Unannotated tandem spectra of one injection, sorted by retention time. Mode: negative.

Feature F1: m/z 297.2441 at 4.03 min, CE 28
297.143 <1%>
297.244 <100%>
297.307 <1%>
297.324 <1%>

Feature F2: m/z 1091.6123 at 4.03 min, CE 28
214.049 <4%>
283.244 <16%>
327.234 <28%>
524.279 <100%>
525.281 <9%>

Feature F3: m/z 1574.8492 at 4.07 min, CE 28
113.255 <9%>
127.655 <7%>
163.902 <10%>
235.388 <8%>
252.498 <9%>
283.243 <13%>
300.941 <18%>
300.982 <31%>
327.233 <28%>
398.382 <9%>
524.279 <100%>
741.663 <9%>

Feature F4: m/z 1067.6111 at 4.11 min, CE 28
214.049 <5%>
283.244 <17%>
327.234 <30%>
524.279 <100%>
525.282 <10%>

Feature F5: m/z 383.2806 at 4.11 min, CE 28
57.035 <12%>
59.014 <14%>
87.009 <8%>
112.986 <9%>
189.025 <6%>
300.963 <9%>
321.280 <11%>
325.851 <7%>
339.292 <12%>
347.260 <50%>
365.270 <34%>
383.277 <100%>

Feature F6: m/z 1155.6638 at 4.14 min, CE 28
224.070 <12%>
242.080 <11%>
259.243 <9%>
283.243 <14%>
300.953 <5%>
303.234 <100%>
303.273 <5%>
304.236 <12%>
327.233 <41%>
528.310 <71%>
529.316 <6%>
552.310 <78%>
553.311 <8%>
588.332 <50%>
589.334 <5%>
612.331 <49%>
613.332 <6%>

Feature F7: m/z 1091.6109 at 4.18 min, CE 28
214.049 <6%>
283.243 <15%>
327.234 <26%>
524.279 <100%>
525.283 <8%>

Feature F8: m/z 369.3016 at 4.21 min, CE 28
57.035 <12%>
59.014 <12%>
73.029 <4%>
87.009 <5%>
216.969 <5%>
300.964 <4%>
311.221 <7%>
311.260 <89%>
312.262 <7%>
351.292 <51%>
369.306 <100%>

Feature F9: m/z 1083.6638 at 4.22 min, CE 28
279.233 <100%>
280.237 <5%>
504.310 <41%>
564.331 <39%>

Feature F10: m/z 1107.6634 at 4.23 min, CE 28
242.080 <6%>
279.234 <100%>
280.233 <5%>
300.963 <4%>
303.198 <4%>
303.234 <60%>
504.311 <38%>
528.312 <41%>
564.331 <33%>
588.332 <38%>

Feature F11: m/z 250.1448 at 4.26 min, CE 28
62.536 <1%>
250.145 <100%>

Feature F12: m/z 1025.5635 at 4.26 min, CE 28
78.959 <7%>
140.012 <5%>
196.038 <16%>
214.049 <8%>
259.243 <8%>
283.244 <13%>
300.981 <6%>
303.234 <70%>
304.236 <4%>
327.234 <24%>
500.280 <78%>
501.278 <7%>
524.279 <100%>
525.284 <10%>

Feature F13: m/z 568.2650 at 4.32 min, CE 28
59.014 <8%>
61.988 <7%>
78.959 <6%>
112.986 <10%>
196.038 <5%>
214.048 <7%>
215.121 <9%>
259.242 <8%>
279.234 <6%>
280.235 <11%>
281.240 <6%>
303.234 <100%>
304.236 <6%>
500.279 <65%>
501.284 <8%>
507.320 <7%>
508.321 <5%>
568.263 <18%>

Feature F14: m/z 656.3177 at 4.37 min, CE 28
61.988 <8%>
68.995 <13%>
112.986 <100%>

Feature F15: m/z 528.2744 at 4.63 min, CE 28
59.014 <8%>
61.988 <11%>
78.959 <10%>
112.986 <15%>
140.012 <14%>
196.038 <6%>
241.219 <14%>
242.043 <9%>
242.222 <10%>
243.224 <6%>
259.243 <4%>
300.961 <4%>
303.234 <100%>
304.237 <7%>
331.255 <4%>
467.297 <6%>
468.299 <14%>
528.269 <62%>

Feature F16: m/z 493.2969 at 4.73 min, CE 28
57.035 <7%>
61.988 <6%>
112.986 <7%>
120.915 <3%>
135.874 <4%>
207.066 <4%>
208.074 <5%>
213.951 <10%>
272.105 <6%>
273.113 <15%>
300.961 <6%>
341.177 <25%>
342.182 <6%>
449.359 <3%>
493.294 <100%>

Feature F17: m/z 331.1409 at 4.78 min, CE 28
57.035 <44%>
59.014 <44%>
87.009 <100%>
99.046 <82%>
112.986 <77%>
161.910 <34%>
285.134 <38%>
300.963 <40%>
331.140 <87%>

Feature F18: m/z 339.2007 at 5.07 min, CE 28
57.035 <1%>
71.090 <1%>
160.984 <1%>
184.020 <1%>
295.264 <1%>
300.964 <2%>
321.243 <1%>
339.201 <100%>

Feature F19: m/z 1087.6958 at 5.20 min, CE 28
281.249 <100%>
282.252 <7%>
506.326 <39%>
566.347 <38%>

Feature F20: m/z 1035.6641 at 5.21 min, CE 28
224.070 <10%>
255.233 <100%>
256.236 <5%>
480.310 <67%>
481.315 <5%>
540.332 <43%>

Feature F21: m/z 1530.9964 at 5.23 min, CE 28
224.070 <9%>
255.233 <100%>
256.236 <4%>
480.310 <73%>
540.331 <60%>

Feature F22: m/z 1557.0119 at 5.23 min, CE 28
213.664 <5%>
224.069 <9%>
255.233 <100%>
281.249 <77%>
282.251 <5%>
300.967 <5%>
480.310 <77%>
506.326 <29%>
540.332 <64%>
541.329 <4%>
566.347 <37%>

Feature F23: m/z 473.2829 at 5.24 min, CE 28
457.257 <1%>
458.260 <1%>
473.283 <100%>

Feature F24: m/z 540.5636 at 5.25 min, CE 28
224.070 <10%>
255.233 <100%>
256.237 <11%>
480.310 <63%>
481.315 <7%>

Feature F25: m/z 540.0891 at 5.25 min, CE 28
224.069 <9%>
255.233 <100%>
480.310 <70%>

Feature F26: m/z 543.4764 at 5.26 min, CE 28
78.959 <5%>
224.069 <6%>
225.073 <5%>
226.075 <6%>
255.233 <41%>
256.237 <85%>
257.240 <52%>
258.242 <37%>
481.314 <16%>
482.316 <15%>
483.319 <100%>
484.326 <5%>

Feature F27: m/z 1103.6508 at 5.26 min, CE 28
112.986 <100%>
213.031 <7%>
255.233 <15%>
480.311 <6%>
608.322 <27%>

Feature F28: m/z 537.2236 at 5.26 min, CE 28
51.059 <15%>
101.025 <20%>
213.010 <100%>
300.949 <41%>
300.987 <27%>
353.824 <20%>
358.708 <18%>
479.375 <31%>
529.454 <18%>
535.185 <21%>

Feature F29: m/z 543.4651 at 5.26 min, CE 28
78.959 <5%>
224.070 <7%>
225.073 <5%>
226.075 <6%>
255.234 <43%>
256.237 <89%>
257.240 <55%>
258.242 <39%>
481.314 <17%>
482.316 <17%>
483.319 <100%>

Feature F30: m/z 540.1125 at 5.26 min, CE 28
224.070 <9%>
255.233 <100%>
480.310 <79%>

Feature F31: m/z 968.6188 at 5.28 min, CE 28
473.283 <100%>
474.287 <9%>

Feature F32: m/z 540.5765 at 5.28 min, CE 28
224.070 <9%>
255.233 <100%>
256.237 <9%>
480.310 <66%>
481.314 <13%>

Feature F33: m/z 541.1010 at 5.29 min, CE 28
78.959 <5%>
224.070 <11%>
255.233 <100%>
256.237 <36%>
480.310 <52%>
481.314 <35%>

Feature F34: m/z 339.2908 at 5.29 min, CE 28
300.957 <1%>
339.291 <100%>

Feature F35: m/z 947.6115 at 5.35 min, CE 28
196.038 <10%>
255.233 <100%>
256.237 <6%>
452.279 <81%>
453.283 <5%>

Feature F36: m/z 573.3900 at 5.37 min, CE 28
224.070 <9%>
288.293 <100%>
289.297 <6%>
513.370 <57%>
514.374 <5%>
573.390 <7%>

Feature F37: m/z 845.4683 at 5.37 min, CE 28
98.007 <16%>
123.003 <24%>
125.018 <83%>
138.997 <25%>
141.013 <38%>
169.008 <35%>
248.020 <26%>
255.233 <20%>
264.015 <37%>
292.010 <28%>
301.066 <25%>
399.095 <30%>
415.091 <20%>
427.091 <66%>
443.086 <49%>
471.081 <100%>
530.153 <46%>
727.317 <17%>

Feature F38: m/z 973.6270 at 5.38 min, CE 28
196.038 <9%>
255.233 <100%>
256.237 <7%>
452.279 <81%>
453.282 <7%>

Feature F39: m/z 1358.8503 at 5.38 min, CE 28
196.039 <10%>
213.125 <6%>
255.233 <100%>
256.235 <5%>
452.279 <94%>
452.352 <4%>
453.283 <7%>

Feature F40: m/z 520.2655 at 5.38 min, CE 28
196.038 <12%>
255.233 <100%>
256.237 <6%>
452.279 <50%>
520.263 <11%>

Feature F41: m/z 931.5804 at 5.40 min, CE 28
78.959 <7%>
196.039 <9%>
255.233 <69%>
256.237 <7%>
281.249 <100%>
282.252 <5%>
452.279 <50%>
453.283 <5%>
478.295 <59%>
479.295 <5%>
871.520 <5%>

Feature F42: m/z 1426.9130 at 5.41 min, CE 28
196.038 <10%>
255.233 <100%>
256.235 <5%>
300.954 <8%>
452.279 <80%>
453.282 <6%>
973.625 <22%>

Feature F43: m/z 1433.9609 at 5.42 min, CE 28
120.918 <9%>
196.038 <15%>
218.776 <10%>
241.831 <11%>
255.233 <100%>
298.976 <9%>
300.955 <14%>
452.279 <81%>
980.673 <19%>

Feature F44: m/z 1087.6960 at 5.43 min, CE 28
224.070 <9%>
281.249 <100%>
282.252 <6%>
506.326 <69%>
507.333 <6%>
566.347 <49%>
567.351 <5%>

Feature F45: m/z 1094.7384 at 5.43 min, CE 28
78.959 <5%>
224.070 <18%>
242.079 <6%>
255.233 <16%>
281.249 <100%>
282.254 <6%>
288.293 <96%>
289.296 <6%>
300.964 <7%>
452.278 <13%>
506.325 <72%>
507.330 <7%>
513.370 <74%>
566.347 <41%>
567.348 <5%>
573.300 <4%>
573.391 <49%>
574.388 <5%>

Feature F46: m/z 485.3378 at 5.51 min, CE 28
196.038 <9%>
288.293 <100%>
289.296 <8%>
485.337 <42%>

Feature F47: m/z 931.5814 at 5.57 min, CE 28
78.959 <7%>
140.012 <5%>
196.038 <17%>
214.048 <4%>
255.233 <93%>
256.237 <8%>
281.249 <100%>
282.253 <7%>
300.957 <9%>
452.279 <71%>
453.279 <4%>
478.295 <88%>
479.297 <7%>
871.522 <8%>
872.517 <5%>

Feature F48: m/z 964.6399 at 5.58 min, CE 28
78.959 <16%>
85.053 <5%>
152.995 <11%>
196.038 <23%>
223.888 <5%>
255.233 <11%>
281.249 <100%>
282.251 <9%>
283.266 <8%>
288.293 <81%>
300.959 <15%>
478.295 <69%>
479.294 <11%>
480.866 <5%>
485.338 <68%>
486.343 <7%>
566.288 <5%>

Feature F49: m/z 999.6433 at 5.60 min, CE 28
196.038 <10%>
281.249 <100%>
282.252 <7%>
478.295 <77%>
479.298 <8%>

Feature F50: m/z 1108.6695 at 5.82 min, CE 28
78.959 <5%>
152.996 <22%>
241.012 <18%>
283.265 <37%>
315.050 <10%>
599.321 <100%>
600.325 <10%>

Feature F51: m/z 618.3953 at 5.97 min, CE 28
57.976 <13%>
61.988 <5%>
98.007 <18%>
113.018 <6%>
124.010 <72%>
125.018 <60%>
140.005 <43%>
141.013 <27%>
255.234 <7%>
259.091 <30%>
275.086 <100%>
276.090 <6%>
283.265 <6%>
303.082 <21%>
362.156 <5%>

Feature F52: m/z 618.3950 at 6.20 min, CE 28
57.976 <11%>
98.007 <12%>
113.018 <5%>
124.010 <48%>
125.018 <43%>
140.005 <42%>
141.013 <28%>
255.233 <7%>
259.091 <27%>
275.086 <100%>
276.090 <6%>
303.082 <13%>

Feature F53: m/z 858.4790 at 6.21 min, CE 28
61.988 <6%>
78.959 <18%>
95.050 <5%>
96.970 <5%>
101.025 <6%>
140.012 <15%>
152.996 <9%>
187.113 <5%>
196.038 <14%>
255.233 <100%>
256.235 <7%>
281.249 <6%>
283.264 <5%>
301.145 <5%>
452.280 <22%>
710.404 <10%>
754.424 <8%>
798.499 <23%>

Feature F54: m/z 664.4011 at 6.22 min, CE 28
57.976 <12%>
59.014 <8%>
61.988 <12%>
98.007 <11%>
124.010 <41%>
125.018 <41%>
140.005 <36%>
141.013 <30%>
152.996 <8%>
201.150 <7%>
217.043 <7%>
255.233 <16%>
259.091 <25%>
275.086 <100%>
276.089 <7%>
283.264 <14%>
303.082 <19%>
362.154 <12%>

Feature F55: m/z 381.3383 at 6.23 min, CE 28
381.222 <1%>
381.338 <100%>

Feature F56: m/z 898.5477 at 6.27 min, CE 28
78.959 <25%>
152.996 <23%>
168.043 <6%>
224.068 <8%>
255.234 <74%>
256.236 <8%>
279.232 <9%>
281.248 <11%>
283.265 <29%>
300.940 <7%>
300.982 <16%>
339.195 <6%>
375.218 <7%>
480.310 <12%>
834.525 <9%>
838.526 <100%>
839.527 <20%>
852.538 <6%>

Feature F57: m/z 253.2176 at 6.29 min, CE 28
209.155 <1%>
253.218 <100%>

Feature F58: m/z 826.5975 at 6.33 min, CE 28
78.959 <5%>
224.070 <8%>
255.233 <16%>
259.244 <7%>
283.265 <96%>
284.268 <7%>
303.234 <100%>
304.237 <8%>
508.342 <94%>
509.345 <9%>

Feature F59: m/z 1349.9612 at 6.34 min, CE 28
224.069 <10%>
259.243 <5%>
283.265 <100%>
284.270 <6%>
303.234 <56%>
508.341 <72%>
826.603 <65%>
827.612 <8%>

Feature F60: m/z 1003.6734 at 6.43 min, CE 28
196.038 <10%>
283.265 <100%>
284.268 <7%>
480.310 <82%>
481.314 <8%>

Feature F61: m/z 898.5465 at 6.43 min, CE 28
78.959 <19%>
152.996 <18%>
153.092 <6%>
168.043 <5%>
193.124 <5%>
224.069 <4%>
255.233 <67%>
256.237 <4%>
279.232 <4%>
283.265 <55%>
284.268 <5%>
375.219 <25%>
480.310 <43%>
838.525 <100%>
839.533 <15%>
852.536 <5%>

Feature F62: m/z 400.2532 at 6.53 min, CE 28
99.046 <5%>
255.233 <100%>
256.237 <34%>

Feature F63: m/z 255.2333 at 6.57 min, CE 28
255.168 <1%>
255.233 <100%>
255.298 <1%>
255.314 <1%>

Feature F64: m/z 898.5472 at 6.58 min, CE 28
78.959 <11%>
152.996 <10%>
168.043 <7%>
224.070 <7%>
255.233 <72%>
256.237 <5%>
283.265 <12%>
375.218 <17%>
480.310 <8%>
838.526 <100%>
839.527 <17%>

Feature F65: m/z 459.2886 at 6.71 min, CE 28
57.035 <41%>
59.014 <36%>
61.988 <37%>
68.941 <32%>
71.013 <36%>
87.009 <60%>
112.986 <42%>
192.870 <34%>
215.245 <61%>
215.265 <66%>
255.233 <100%>
300.980 <39%>
313.383 <33%>
368.890 <40%>

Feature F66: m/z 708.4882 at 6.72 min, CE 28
57.035 <1%>
59.014 <1%>
61.988 <1%>
73.029 <1%>
87.009 <1%>
157.087 <1%>
177.119 <1%>
255.233 <1%>
279.235 <1%>
281.249 <1%>
283.264 <2%>
708.488 <100%>

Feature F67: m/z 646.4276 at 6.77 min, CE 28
57.976 <10%>
61.988 <9%>
98.007 <19%>
113.018 <4%>
124.010 <63%>
125.018 <57%>
140.005 <37%>
141.013 <24%>
183.103 <4%>
255.232 <6%>
259.091 <30%>
275.086 <100%>
276.088 <6%>
283.264 <15%>
300.972 <5%>
303.082 <23%>
362.157 <6%>

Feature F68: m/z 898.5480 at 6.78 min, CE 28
78.959 <25%>
113.061 <4%>
152.996 <21%>
168.044 <6%>
224.069 <7%>
255.233 <76%>
256.236 <5%>
281.250 <7%>
283.264 <25%>
375.219 <17%>
480.311 <11%>
838.526 <100%>
839.527 <18%>
852.537 <5%>

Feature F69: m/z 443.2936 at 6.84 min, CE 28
57.035 <41%>
58.930 <28%>
59.014 <58%>
68.995 <27%>
72.993 <33%>
75.009 <31%>
87.009 <60%>
112.986 <63%>
136.139 <27%>
137.962 <30%>
141.079 <27%>
255.232 <100%>
283.264 <62%>
397.329 <36%>

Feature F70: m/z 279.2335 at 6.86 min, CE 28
279.124 <1%>
279.162 <1%>
279.196 <1%>
279.233 <100%>
279.305 <1%>

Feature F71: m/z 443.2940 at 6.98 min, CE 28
57.035 <75%>
59.014 <87%>
97.066 <63%>
112.986 <99%>
300.969 <65%>
397.331 <100%>

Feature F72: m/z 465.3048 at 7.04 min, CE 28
96.960 <11%>
465.305 <100%>

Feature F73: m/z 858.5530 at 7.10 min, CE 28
78.959 <26%>
140.012 <7%>
152.996 <19%>
167.108 <25%>
168.043 <7%>
255.233 <76%>
279.233 <47%>
281.250 <27%>
283.264 <28%>
291.196 <8%>
335.224 <18%>
347.260 <72%>
365.271 <9%>
452.279 <8%>
798.530 <100%>
799.535 <19%>
824.546 <42%>
825.549 <8%>

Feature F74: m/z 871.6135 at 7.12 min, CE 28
96.960 <26%>
255.233 <5%>
465.305 <100%>
466.308 <10%>

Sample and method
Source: Mus musculus
Mass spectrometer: Thermo Q Exactive HF hybrid Orbitrap
Study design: Lipidomics of liver from wild-type and Cyp2c44 knockout mice on standard chow, testing whether loss of the epoxygenase changes hepatic lipid and fatty acid levels. Liver homogenates were analysed in positive and negative ionisation modes.
Medium: standard chow diet
Material: liver
Study: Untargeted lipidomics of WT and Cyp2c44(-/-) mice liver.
